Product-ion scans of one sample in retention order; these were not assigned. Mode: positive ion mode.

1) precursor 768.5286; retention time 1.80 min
Vs (>70%) | 627.5595
S (30-70%) | 184.0789,598.5067
M (10-30%) | 709.4415
W (<10%) | 86.1039,162.9639,341.3173,361.2950,585.4993,597.4963,625.5579,626.5355,739.5353

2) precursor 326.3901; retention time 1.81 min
Vs (>70%) | 326.3887
M (10-30%) | 59.0500,98.9872,186.2302
W (<10%) | 46.0672,46.9730,48.9664,54.8946,57.0733,66.0451,70.0324,71.0499,80.9742,85.1066,88.0368,118.0506,131.0886,139.9448,149.8791,152.8496,159.1242,219.8188

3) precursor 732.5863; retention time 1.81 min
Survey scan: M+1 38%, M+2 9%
Vs (>70%) | 184.0808,732.5846

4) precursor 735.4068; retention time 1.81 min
Vs (>70%) | 184.0789,732.5846
W (<10%) | 185.0832,186.0826

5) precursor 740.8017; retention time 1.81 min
Vs (>70%) | 599.5282
S (30-70%) | 735.5889
M (10-30%) | 184.0827
W (<10%) | 86.1000,185.0832,186.0864,203.1852,313.2897,557.4852,598.5135,600.5369,681.4724,734.5906

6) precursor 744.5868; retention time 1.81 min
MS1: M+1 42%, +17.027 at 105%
Vs (>70%) | 184.0808,744.5888
W (<10%) | 603.5610

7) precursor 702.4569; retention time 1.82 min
Vs (>70%) | 184.0788
W (<10%) | 547.4891,561.5071

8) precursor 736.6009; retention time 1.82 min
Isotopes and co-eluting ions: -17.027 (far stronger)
Vs (>70%) | 595.4948
S (30-70%) | 184.0769,736.5912
M (10-30%) | 185.0831,186.0844,702.5330
W (<10%) | 187.0826,311.2704,561.5205

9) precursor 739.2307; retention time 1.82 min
Vs (>70%) | 598.5132
M (10-30%) | 597.5131
W (<10%) | 311.2655,312.2705,595.4983,736.6065

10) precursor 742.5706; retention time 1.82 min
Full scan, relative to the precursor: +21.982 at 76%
Vs (>70%) | 601.5357
S (30-70%) | 184.0788
W (<10%) | 598.5201,683.4325

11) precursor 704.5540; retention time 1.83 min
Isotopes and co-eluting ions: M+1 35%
Vs (>70%) | 184.0807
S (30-70%) | 704.5496

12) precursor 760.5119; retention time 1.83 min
Vs (>70%) | 184.0788
W (<10%) | 185.0812,718.5663

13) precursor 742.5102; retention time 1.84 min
Vs (>70%) | 601.5466
S (30-70%) | 184.0809
M (10-30%) | 683.4294
W (<10%) | 600.5302,730.5664

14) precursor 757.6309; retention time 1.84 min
Vs (>70%) | 184.0790
M (10-30%) | 185.0814

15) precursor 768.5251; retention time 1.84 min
Vs (>70%) | 184.0790,627.5562,757.5879
S (30-70%) | 709.4492
W (<10%) | 86.1000,146.9856,162.9640,185.0814,341.3225,361.2951,408.3073,585.5200,625.5370,626.5532,758.5901

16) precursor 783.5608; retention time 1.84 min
Vs (>70%) | 184.0790
M (10-30%) | 185.0795
W (<10%) | 86.0987,724.5278

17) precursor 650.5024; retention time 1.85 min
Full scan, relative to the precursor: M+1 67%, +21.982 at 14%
Vs (>70%) | 184.0809
M (10-30%) | 650.4982
W (<10%) | 43.9078,51.9631,56.8940,58.9432,129.9984,162.9712,163.8011,185.0814,198.2376,220.0753,230.0812,240.9069,241.7365,241.8393,242.0666,243.7444,243.9551,244.2076,452.1734,461.9923

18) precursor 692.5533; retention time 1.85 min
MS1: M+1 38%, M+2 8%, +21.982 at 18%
Vs (>70%) | 184.0809
S (30-70%) | 692.5528

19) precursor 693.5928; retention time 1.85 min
Vs (>70%) | 184.0790
M (10-30%) | 185.0814

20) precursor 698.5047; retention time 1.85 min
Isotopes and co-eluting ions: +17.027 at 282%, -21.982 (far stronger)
Vs (>70%) | 184.0790,693.5518
M (10-30%) | 185.0833,698.5089
W (<10%) | 161.8983,164.1142,201.9751,204.2202,214.1242,218.8927,236.9036,253.0892,258.9017,261.2384,269.8328,273.1720,277.3128,281.0700,292.0222,550.9643,574.6075,639.4305

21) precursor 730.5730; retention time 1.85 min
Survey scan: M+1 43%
Vs (>70%) | 184.0809
S (30-70%) | 730.5702

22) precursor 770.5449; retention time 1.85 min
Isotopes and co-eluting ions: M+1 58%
Vs (>70%) | 730.5664
S (30-70%) | 184.0790

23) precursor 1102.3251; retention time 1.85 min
Vs (>70%) | 770.5549
S (30-70%) | 1102.3271
M (10-30%) | 140.1577,184.0790,629.5646,711.4645,732.5772
W (<10%) | 154.8123,162.0628,162.9514,182.0444,218.1572,222.1232,229.2187,312.7453,331.2640,335.2560,348.8963,360.3981,367.8020,375.1179,385.6787

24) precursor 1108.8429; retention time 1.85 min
Vs (>70%) | 1102.3412,1108.8319
S (30-70%) | 563.0239,730.5740,732.5848,752.5483,754.5583,862.1506,1102.8219
M (10-30%) | 228.7381,231.0565,233.7366,272.9096,273.1790,277.2262,279.0027,281.1689,287.6891,292.0967,298.8121,312.7105,316.9571

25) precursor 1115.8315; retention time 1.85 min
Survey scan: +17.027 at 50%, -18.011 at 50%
Vs (>70%) | 1115.8391
M (10-30%) | 168.0443,421.7316,664.3133,733.5894,1108.8179,1109.2905
W (<10%) | 198.9387,213.7727,220.7930,222.1190,223.1675,231.0821,238.2488,240.8939,276.3378,302.7044,304.2909,308.7690,315.9071,339.2460,350.0128

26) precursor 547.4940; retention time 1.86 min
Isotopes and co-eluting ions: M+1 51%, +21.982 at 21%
Vs (>70%) | 547.4987
S (30-70%) | 95.0860
M (10-30%) | 55.0613,57.0700,67.0551,69.0748,81.0690,83.0896,93.0727,107.0898,109.9755,121.1040,123.1167,135.1273,137.1326,206.1142,219.2106,227.8162,237.2257,305.1638,320.6831,340.9561

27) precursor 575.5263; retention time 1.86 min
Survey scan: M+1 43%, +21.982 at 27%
Vs (>70%) | 575.5269
M (10-30%) | 81.0715,111.1191,265.2580
W (<10%) | 42.9667,57.0690,67.0585,69.0724,83.0883,86.0334,93.0673,95.0888,97.0627,109.1003,121.1009,123.1213,135.1224,137.1376,148.0984,149.1332,237.2365,547.5118

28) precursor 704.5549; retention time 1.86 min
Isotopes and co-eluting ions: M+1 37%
Vs (>70%) | 184.0806
S (30-70%) | 704.5530

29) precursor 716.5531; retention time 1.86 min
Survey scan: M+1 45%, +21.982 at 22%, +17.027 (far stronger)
Vs (>70%) | 184.0787,704.5530
S (30-70%) | 575.5269
M (10-30%) | 716.5557

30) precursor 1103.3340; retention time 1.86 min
Vs (>70%) | 575.5269
M (10-30%) | 184.0806,716.5557,1103.3291

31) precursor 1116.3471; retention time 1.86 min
Vs (>70%) | 1116.3306
S (30-70%) | 1103.3478
M (10-30%) | 196.1553,462.3180,625.0547,1103.8380
W (<10%) | 502.3031,502.9616,506.8079,507.3617,510.8307,511.5170,513.3272,520.1990,521.2060,529.1448,538.3593,541.6152,548.0974,548.6338,550.1622,550.9371

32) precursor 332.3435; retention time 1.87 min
Vs (>70%) | 91.0568,240.2744,332.3412
S (30-70%) | 58.0670
W (<10%) | 284.3044

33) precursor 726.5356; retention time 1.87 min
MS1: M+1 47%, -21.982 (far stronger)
Vs (>70%) | 726.5331
M (10-30%) | 667.4566
W (<10%) | 86.0986,146.9854,184.0787,521.4756,543.4615,585.5123

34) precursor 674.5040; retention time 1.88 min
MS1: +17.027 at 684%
Vs (>70%) | 184.0809
S (30-70%) | 674.4981
M (10-30%) | 533.4735
W (<10%) | 99.0613,133.0866,191.9953,225.8967,226.0953,226.2834,226.9774,263.2913,313.2775,533.6359

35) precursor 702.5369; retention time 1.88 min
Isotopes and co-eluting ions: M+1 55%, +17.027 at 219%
Vs (>70%) | 184.0790
S (30-70%) | 702.5338
W (<10%) | 547.4897,561.5111

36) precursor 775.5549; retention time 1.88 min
Vs (>70%) | 184.0790
S (30-70%) | 702.5412
W (<10%) | 185.0814,561.5012,757.5881

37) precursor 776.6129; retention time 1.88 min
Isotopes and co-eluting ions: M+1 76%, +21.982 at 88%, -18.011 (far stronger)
Vs (>70%) | 184.0771,776.6060
W (<10%) | 185.0852,758.5748,774.2266

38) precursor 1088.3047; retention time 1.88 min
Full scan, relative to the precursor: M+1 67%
Vs (>70%) | 776.6216
S (30-70%) | 184.0828,618.6424,704.5504,705.5580,730.6008,754.5585,774.2109,1044.8055,1080.6587
M (10-30%) | 198.9962,207.0821,215.7684,255.7614,256.8548,282.8636,290.1186,504.6627,506.2393,508.7151,511.8135,512.3287

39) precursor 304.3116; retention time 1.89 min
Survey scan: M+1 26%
Vs (>70%) | 91.0583
S (30-70%) | 212.2487,304.3130
M (10-30%) | 58.0661
W (<10%) | 65.0428

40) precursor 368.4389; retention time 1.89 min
Vs (>70%) | 368.4384
M (10-30%) | 60.0859,91.0596,176.1503,212.2467,304.3204
W (<10%) | 58.0693,73.0720,101.0646,119.1158,152.0203,180.0419,233.8549,234.2612,234.8295,235.0901,239.2521,240.2073,247.7187,269.1454,273.7903,299.2472

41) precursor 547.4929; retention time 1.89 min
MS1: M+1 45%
Vs (>70%) | 547.4963
M (10-30%) | 69.0737,81.0742,83.0897,95.0903,97.1072,111.0838,121.1073,125.1351,135.1209,219.2172,237.2304,368.4492
W (<10%) | 93.0796,109.1034,123.1153,128.9254,137.1295,149.1489,162.0504,207.8756,235.8384

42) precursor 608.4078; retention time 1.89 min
Vs (>70%) | 89.0618,133.0931,177.1197,591.3940
S (30-70%) | 184.0847,547.5095
M (10-30%) | 81.9547,171.9675,175.0943,237.2369,252.8032,265.1806,284.1035,292.0919,324.1837,327.9243,379.1299,393.3897,458.2393,458.3987,518.4641,529.5984

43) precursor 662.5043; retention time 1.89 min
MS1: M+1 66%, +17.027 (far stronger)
Vs (>70%) | 521.4764
M (10-30%) | 184.0752
W (<10%) | 59.0544,86.0974,87.0454,89.0631,123.1200,125.0565,133.0834,135.0964,158.0235,173.8617,185.0719,195.8978,219.2255,255.0471,262.2434,277.7062,280.2860,285.2487,311.2733,327.3621

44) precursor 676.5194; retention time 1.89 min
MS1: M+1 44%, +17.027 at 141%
Vs (>70%) | 184.0790
S (30-70%) | 676.5180

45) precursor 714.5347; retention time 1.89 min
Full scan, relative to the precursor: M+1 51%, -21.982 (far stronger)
Vs (>70%) | 573.5100
M (10-30%) | 184.0809,549.5172
W (<10%) | 655.4398,690.5351

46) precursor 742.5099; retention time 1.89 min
Vs (>70%) | 601.5364,742.5045
S (30-70%) | 184.0790,683.4259
M (10-30%) | 573.5134
W (<10%) | 86.0974,162.9622,600.5234,714.5344

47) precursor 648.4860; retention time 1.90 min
Vs (>70%) | 184.0772
S (30-70%) | 507.4673
M (10-30%) | 54.9291,57.9676,113.1209,125.0110,133.0867,142.0359,157.8506,163.9326,177.1179,179.1136,228.8042,251.3129,269.9554,322.9529,389.8274,393.2172,401.3095,404.2286,436.9789,441.9579

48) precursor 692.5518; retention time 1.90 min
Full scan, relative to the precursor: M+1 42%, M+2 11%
Vs (>70%) | 184.0791
S (30-70%) | 692.5497

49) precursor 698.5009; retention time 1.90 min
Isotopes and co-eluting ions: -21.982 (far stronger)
Vs (>70%) | 184.0791,692.5497
M (10-30%) | 698.5059
W (<10%) | 551.5126,639.4062

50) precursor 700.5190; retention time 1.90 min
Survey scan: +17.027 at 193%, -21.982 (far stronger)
Vs (>70%) | 700.5204
S (30-70%) | 184.0753
M (10-30%) | 641.4512
W (<10%) | 86.0975,95.0890,146.9891,201.0037,391.9585,413.2153,417.2675,470.8797,472.2897,495.4613,517.4377,536.1617,559.5052,640.4586,647.4592,697.1545,698.3685,698.5133

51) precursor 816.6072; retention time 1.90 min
Vs (>70%) | 184.0772,700.5093,816.6180
S (30-70%) | 641.4406,798.6021
M (10-30%) | 126.0203,320.9758,495.4738,517.4568,632.0536,675.5648,701.0190,705.5361,718.5865,748.6718,780.5475,782.5945
W (<10%) | 175.9845,200.8742,210.0434,216.1424,217.1291

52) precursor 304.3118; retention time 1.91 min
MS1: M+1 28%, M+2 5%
Vs (>70%) | 91.0570
S (30-70%) | 212.2448,304.3108
M (10-30%) | 58.0661

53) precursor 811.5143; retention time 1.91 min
Vs (>70%) | 184.0772
S (30-70%) | 726.5272
M (10-30%) | 185.0854,664.5095
W (<10%) | 86.1040,186.0847,232.1839,262.0684,263.0612,341.1100,358.8180,360.3557,383.4357,523.4813,539.9530,558.4320,620.7734,652.5794,670.5660,673.0759,731.5817,793.6018

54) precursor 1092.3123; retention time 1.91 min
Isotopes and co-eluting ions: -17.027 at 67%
Vs (>70%) | 726.5309,811.6217
S (30-70%) | 754.5629
M (10-30%) | 184.0810,235.2433,286.8510,297.1191,362.0946,432.3232,456.5054,623.8480,647.6058,652.8235,700.5242,727.5541,752.5413,755.5669,793.5623,810.3410,832.2463,997.9014,1020.4424

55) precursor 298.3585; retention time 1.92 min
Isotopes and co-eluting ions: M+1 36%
Vs (>70%) | 136.0670
S (30-70%) | 298.3584
W (<10%) | 61.0133,74.0992,75.0324,97.0353,115.0392,145.0363

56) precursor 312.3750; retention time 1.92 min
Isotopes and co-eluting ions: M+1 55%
Vs (>70%) | 312.3730
M (10-30%) | 136.0653,298.3560
W (<10%) | 44.0496,60.0860,73.0348,83.0936,85.1002,98.1056,124.9749,133.0900,135.1145,154.0528,203.9875,204.1120,221.1067,230.7471,250.1114,260.0951,278.9984,292.8758,297.8561

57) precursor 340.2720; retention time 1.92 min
Vs (>70%) | 209.1726,322.2613
S (30-70%) | 96.0838,312.3680,340.2722
M (10-30%) | 43.9731,114.0991,226.1991,227.1873
W (<10%) | 72.0915,97.0713,113.1149,122.0325,136.0604,212.1159,223.1698,224.0546,225.9265,227.8932,228.1733,228.9828,320.1229

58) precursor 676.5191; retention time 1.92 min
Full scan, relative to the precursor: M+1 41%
Vs (>70%) | 184.0792
S (30-70%) | 676.5187

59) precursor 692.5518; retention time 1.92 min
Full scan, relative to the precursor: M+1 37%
Vs (>70%) | 184.0792
S (30-70%) | 692.5499

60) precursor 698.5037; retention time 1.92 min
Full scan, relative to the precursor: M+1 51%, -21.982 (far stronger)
Vs (>70%) | 184.0792,692.5463
M (10-30%) | 698.5060
W (<10%) | 551.5226,639.4242

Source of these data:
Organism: Homo sapiens
MS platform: ABI Sciex 6600 TripleTOF
Material: breast cancer cells
Strain: MCF-7
Genotype: wild type
Sample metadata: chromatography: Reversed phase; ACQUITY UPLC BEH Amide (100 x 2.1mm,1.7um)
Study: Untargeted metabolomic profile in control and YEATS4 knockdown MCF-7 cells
